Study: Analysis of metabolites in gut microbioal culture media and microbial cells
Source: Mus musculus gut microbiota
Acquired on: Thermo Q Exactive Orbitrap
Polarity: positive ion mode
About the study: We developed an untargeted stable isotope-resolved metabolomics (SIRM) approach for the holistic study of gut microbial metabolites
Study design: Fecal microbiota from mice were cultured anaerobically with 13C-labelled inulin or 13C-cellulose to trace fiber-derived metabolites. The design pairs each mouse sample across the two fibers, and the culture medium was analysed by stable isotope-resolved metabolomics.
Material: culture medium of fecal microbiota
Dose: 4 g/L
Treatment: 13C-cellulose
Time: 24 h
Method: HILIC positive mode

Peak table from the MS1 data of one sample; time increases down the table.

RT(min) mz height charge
9.56 216.1704 7.9e5 -
9.56 663.8231 7.2e5 -
9.58 118.0786 3.8e6 -
9.58 118.0507 2.6e6 -
9.58 87.0446 1.9e6 -
9.58 86.0605 1.6e6 -
9.58 376.0623 1.4e6 -
9.58 217.1543 1.2e6 -
9.58 204.1341 7.8e5 -
9.58 337.1988 6.3e5 -
9.60 101.0643 1.8e6 -
9.60 184.0732 1.4e6 -
9.60 119.0928 1.2e6 -
9.63 132.0766 3.1e6 -
9.63 286.1503 1.3e6 -
9.63 224.1277 1.0e6 -
9.63 218.1769 8.1e5 -
9.63 539.2271 7.9e5 -
9.63 286.1582 7.3e5 -
9.63 73.0655 7.2e5 -
9.63 121.0964 6.8e5 -
9.65 662.8205 2.7e6 2
9.65 101.0729 1.2e6 -
9.65 176.1027 1.1e6 -
9.65 245.1128 8.1e5 -
9.65 390.0161 7.3e5 -
9.67 118.0968 2.3e6 -
9.67 118.0749 2.2e6 -
9.67 101.0326 1.3e6 -
9.70 144.1018 1.8e6 -
9.70 539.2189 1.2e6 1
9.72 142.0862 2.0e6 -
9.72 216.1226 1.8e6 -
9.72 80.0501 7.4e5 -
9.72 245.0951 4.9e5 -
9.75 103.0642 2.2e6 -
9.75 564.4245 1.7e6 1
9.77 82.0657 3.3e6 -
9.77 101.0728 1.2e6 -
9.77 100.0490 1.0e6 -
